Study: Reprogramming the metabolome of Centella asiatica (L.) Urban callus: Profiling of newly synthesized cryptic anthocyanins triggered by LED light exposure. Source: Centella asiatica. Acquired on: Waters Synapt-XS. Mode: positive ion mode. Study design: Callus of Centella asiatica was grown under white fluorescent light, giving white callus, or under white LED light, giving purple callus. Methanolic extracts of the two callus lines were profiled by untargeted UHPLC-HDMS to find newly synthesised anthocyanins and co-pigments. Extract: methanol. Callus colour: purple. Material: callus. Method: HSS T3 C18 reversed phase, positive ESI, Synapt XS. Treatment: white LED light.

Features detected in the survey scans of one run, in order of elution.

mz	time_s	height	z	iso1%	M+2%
369.131	572	8.8e2	-	-	-
257.157	573	9.2e2	1	16	-
436.259	574	3.3e3	-	-	-
603.191	574	1.6e3	1	27	8
163.054	575	1.3e3	-	-	-
620.221	575	7.2e2	1	35	20
313.136	576	1.3e3	1	24	-
441.215	577	5.4e3	1	22	3
489.280	579	1.7e3	1	24	8
387.143	581	1.2e3	1	20	5
369.132	582	7.8e2	1	22	-
403.196	582	7.8e2	-	-	-
436.261	583	1.1e3	-	-	-
441.215	583	9.9e2	1	24	-
273.193	584	9.3e2	1	22	-
343.150	588	2.4e3	1	20	-
325.138	588	1.5e3	1	14	-
549.212	588	1.1e3	-	-	-
531.199	589	8.8e2	-	-	-
425.279	595	2.3e3	1	23	6
429.214	596	1.0e3	-	-	-
465.313	599	8.3e2	1	35	-
487.298	599	8.3e2	1	27	-
513.187	600	3.1e3	-	-	-
531.201	600	1.6e3	1	29	11
343.148	600	7.0e2	-	-	-
349.159	600	1.5e3	1	16	-
325.138	601	1.4e3	-	-	-
441.214	602	8.0e2	-	-	-
436.257	602	7.5e2	-	-	-
587.233	610	8.3e2	1	30	-
587.229	610	9.4e2	1	26	-
551.322	611	1.7e3	1	27	11
573.307	611	1.1e3	-	-	-
195.084	614	1.1e3	-	-	-
634.237	614	1.3e3	-	-	-
617.209	615	1.5e3	1	35	9
177.072	615	1.5e3	1	11	-
551.322	615	1.5e3	1	23	-
339.118	616	1.4e3	-	-	-
357.130	616	2.8e3	1	20	6
374.206	620	3.1e3	1	17	-
231.072	620	1.2e3	1	20	-
373.181	621	4.3e3	-	-	-
368.227	621	3.1e3	1	16	-
357.130	622	8.3e2	-	-	-
431.229	623	2.5e3	1	20	5
409.246	624	2.4e3	1	25	7
339.118	625	9.7e2	1	27	-
465.180	629	1.6e3	1	14	-
460.225	629	7.3e2	1	29	-
432.217	629	1.1e3	-	-	-
231.071	629	1.6e3	-	-	-
538.193	630	1.8e3	-	-	-
273.138	630	1.0e3	1	25	-
497.161	630	7.6e3	1	17	6
479.150	630	6.3e3	1	15	6
461.137	630	1.9e3	1	26	8
231.124	630	1.4e3	-	-	-
847.346	630	1.2e3	-	-	-
480.151	630	1.2e3	1	34	-
842.387	630	9.9e2	1	38	-
443.124	630	8.1e2	1	18	-
430.212	630	4.4e4	1	15	-
377.159	630	5.4e3	1	22	4
395.171	630	3.4e3	-	-	-
290.114	630	2.4e3	1	14	-
249.085	630	1.1e3	1	15	-
357.117	630	1.0e3	-	-	-
189.109	630	7.2e2	-	-	-
359.147	630	9.0e2	1	28	-
474.242	630	7.3e2	1	29	10
435.168	631	4.0e4	1	16	3
451.143	631	1.6e3	-	-	-
321.104	631	8.5e2	-	-	-
387.144	632	9.1e3	1	19	4
429.213	632	6.5e3	-	-	-
369.132	632	3.0e3	1	20	8
424.258	632	3.1e3	-	-	-
387.143	636	5.9e3	1	17	4
351.119	636	9.7e2	-	-	-
599.230	636	8.3e2	-	-	-
369.131	637	4.8e3	1	19	4
577.247	637	3.4e3	1	28	9
531.200	637	1.8e3	1	29	10
527.204	640	8.4e2	-	-	-
541.275	641	8.6e2	-	-	-
545.219	641	9.2e2	1	29	10
577.246	641	1.3e3	1	28	-
351.120	641	1.2e3	1	18	-
725.277	645	1.0e3	1	38	13
387.142	645	8.0e2	-	-	-
325.259	648	3.4e3	1	18	-
653.208	650	7.1e2	1	32	16
177.071	651	1.2e3	-	-	-
195.083	651	8.6e2	-	-	-
279.120	653	2.1e3	-	-	-
388.223	655	1.8e3	1	27	-
293.163	660	1.4e3	1	15	-
579.205	665	5.6e3	1	30	8
543.180	665	1.3e3	-	-	-
561.193	665	1.4e3	-	-	-
443.232	671	1.7e3	1	26	4
219.195	679	1.2e3	1	15	-
264.258	679	7.9e2	-	-	-
483.230	691	1.2e3	1	25	-
432.282	694	2.7e3	1	23	8
311.251	694	1.4e3	1	21	-
226.202	701	1.2e3	-	-	-
244.215	701	1.1e3	1	19	-
432.278	702	9.7e2	-	-	-
425.218	703	2.7e3	1	22	-
420.263	703	2.2e3	1	23	-
615.264	704	7.7e2	-	-	-
353.263	715	9.2e2	1	18	-
471.300	715	1.0e3	1	22	-
413.218	715	7.2e2	-	-	-
557.311	716	1.1e3	1	28	10
535.326	717	9.7e2	1	29	-
535.326	721	1.3e3	1	32	10
246.176	721	8.6e2	-	-	-
557.311	722	1.4e3	1	24	8
318.309	741	7.3e2	1	23	-
228.217	752	1.1e3	1	17	-
242.307	756	1.0e4	1	17	2
343.327	759	2.3e3	1	23	-
279.120	761	2.3e3	-	-	-
158.169	761	1.1e4	1	9	-
199.199	761	8.8e2	-	-	-
316.314	763	2.3e3	1	21	-
316.313	769	4.7e4	1	16	2
298.300	769	7.5e2	-	-	-
443.275	771	8.0e2	-	-	-
225.217	772	1.0e3	1	18	-
367.279	775	8.1e2	1	29	-
298.302	781	1.2e4	1	19	3
280.289	781	5.5e3	1	18	-
318.330	784	2.7e4	1	17	2
300.318	796	1.0e3	1	33	-
342.332	802	1.2e3	1	29	-
256.324	803	1.2e3	1	18	-
305.331	803	1.7e3	1	12	-
304.328	803	8.2e3	1	18	2
210.115	806	7.5e2	-	-	-
302.333	807	5.7e3	1	17	-
376.295	811	1.3e3	1	29	-
398.276	811	1.3e3	1	25	-
371.361	818	1.1e3	1	29	-
344.347	818	7.4e2	-	-	-
295.255	826	1.2e3	-	-	-
335.250	826	2.7e3	1	20	10
402.395	834	1.7e3	1	27	-
335.250	835	7.8e2	1	31	-
332.362	838	4.2e3	1	22	4
279.120	838	1.8e3	-	-	-
293.239	842	8.2e2	-	-	-
354.302	845	1.1e3	-	-	-
376.342	849	1.1e3	1	24	-
398.325	850	2.3e3	1	21	-
455.303	850	1.1e3	1	24	-
376.339	850	9.8e2	-	-	-
701.438	850	9.0e2	-	-	-
442.354	851	1.8e3	1	27	7
420.372	851	1.1e3	-	-	-
541.314	852	4.5e3	1	21	-
536.357	852	2.0e3	1	34	10
464.402	852	8.3e2	1	33	-
486.387	852	7.7e2	1	38	-
326.408	853	3.5e3	1	23	-
311.250	854	1.1e3	1	19	-
293.237	854	2.0e3	1	23	-
478.337	854	8.9e2	-	-	-
200.219	861	1.7e3	1	12	-
241.250	861	8.0e2	-	-	-
520.389	862	2.0e3	1	30	9
359.272	863	8.0e2	-	-	-
354.318	866	8.0e2	-	-	-
333.234	868	2.2e3	1	21	-
457.317	871	9.5e2	1	21	-
543.329	873	1.7e3	1	35	-
538.372	873	7.4e2	-	-	-
520.389	873	1.4e3	-	-	-
439.294	875	7.4e2	1	26	-
398.261	875	1.6e3	1	20	-
279.258	881	1.9e3	1	18	-
333.234	882	1.5e3	-	-	-
204.157	886	1.4e3	1	14	14
235.190	889	7.4e2	-	-	-
496.386	894	4.1e3	1	30	6
317.237	897	3.5e3	-	-	-
358.270	897	1.0e3	-	-	-
277.242	897	3.0e3	1	20	-
295.253	897	9.4e3	1	18	-
359.274	897	9.3e2	1	23	-
318.240	897	7.3e2	-	-	-
522.402	898	9.7e2	-	-	-
426.357	906	9.7e2	-	-	-
426.360	907	9.5e2	-	-	-
470.387	907	8.7e2	1	27	-
421.272	907	2.7e3	1	18	-
399.288	907	1.8e3	1	19	-
345.277	910	1.0e3	-	-	-
611.921	910	1.0e3	2	71	-
367.262	910	1.2e3	-	-	-
589.901	910	1.0e3	1	24	-
590.401	911	8.6e2	2	39	-
567.885	911	1.2e3	2	66	-
545.870	911	1.6e3	2	59	-
543.392	911	9.3e2	2	45	-
523.854	912	1.3e3	2	63	-
501.839	912	8.1e2	2	65	-
301.167	915	4.2e3	1	16	-
205.105	915	3.6e3	1	14	-
279.186	915	5.3e4	1	15	2
149.037	915	2.5e3	1	9	-
342.200	916	2.6e3	1	17	-
359.269	917	9.7e2	-	-	-
248.192	922	7.8e2	-	-	-
165.129	924	7.7e2	-	-	-
247.189	928	4.7e3	-	-	-
226.179	929	3.4e3	1	18	-
324.319	934	5.2e3	1	22	-
527.354	935	9.0e2	1	23	-
375.285	935	1.3e3	1	25	-
183.141	936	7.1e2	-	-	-
419.316	936	1.3e3	1	19	-
463.344	937	8.7e2	1	29	-
507.375	937	7.3e2	-	-	-
359.274	942	1.3e3	-	-	-
270.303	943	1.7e3	1	25	-
709.548	945	7.8e2	1	45	17
429.358	947	1.0e3	1	33	-
576.560	949	1.1e3	-	-	-
556.493	949	8.1e2	1	31	-
575.557	949	2.9e3	-	-	-
468.433	949	1.4e3	1	26	9
512.463	949	1.3e3	-	-	-
424.402	949	9.3e2	-	-	-
996.704	952	7.5e2	1	64	-
300.316	952	2.9e3	1	21	-
908.634	953	1.2e3	1	58	16
952.670	953	1.1e3	-	-	-
275.283	953	7.4e2	-	-	-
864.609	953	1.1e3	1	49	19
319.313	954	1.2e3	1	26	-
363.344	954	9.6e2	1	29	-
820.578	955	8.9e2	1	60	-
267.292	957	9.1e2	1	30	-
279.185	957	8.6e2	-	-	-
166.113	957	8.3e2	1	21	-
251.069	957	2.1e3	1	12	-
292.100	957	1.7e3	1	13	-
171.165	958	7.7e2	-	-	-
279.119	960	3.9e3	1	20	-
187.144	960	7.4e2	-	-	-
326.335	963	4.5e3	1	22	3
377.253	964	7.2e2	1	21	16
359.272	1079	8.7e2	-	-	-
247.190	1079	2.5e5	1	14	1
165.128	1079	1.6e4	-	-	-
226.972	1079	4.1e3	-	-	-
288.219	1079	4.0e3	-	-	-
289.205	1079	3.7e3	1	18	-
230.161	1079	3.7e3	-	-	-
225.156	1079	3.3e3	-	-	-
206.159	1079	2.5e3	-	-	-
350.147	1079	2.3e3	-	-	-
183.141	1079	2.2e3	-	-	-
432.209	1079	2.1e3	1	22	41
362.960	1079	1.2e3	-	-	-
166.128	1079	1.2e3	-	-	-
288.169	1079	1.2e3	-	-	-
330.234	1079	1.2e3	-	-	-
271.191	1079	9.8e2	-	-	-
430.953	1079	9.3e2	-	-	-
353.251	1079	7.8e2	-	-	-
312.221	1079	7.8e2	-	-	-
392.265	1079	7.6e2	-	-	-
224.172	1079	7.3e3	-	-	-
370.279	1079	5.8e3	1	19	-
265.201	1079	2.5e3	-	-	-
207.145	1079	1.4e3	-	-	-
166.113	1080	1.1e3	-	-	-
151.049	1080	1.2e3	1	16	20
192.080	1080	7.4e2	-	-	-
226.034	1080	3.2e3	-	-	-
167.028	1080	3.0e3	1	7	-
185.002	1080	2.5e3	1	13	-
208.059	1080	2.1e3	1	14	-
575.556	1080	8.3e2	1	52	16
182.005	1080	7.3e2	-	-	-
183.001	1081	1.2e3	-	-	-
228.029	1081	1.1e3	-	-	-
279.119	1083	7.6e2	-	-	-
279.117	1084	8.8e2	-	-	-
279.119	1088	2.2e3	1	17	-
200.007	1107	7.0e2	-	-	-
158.975	1117	7.1e2	-	-	-
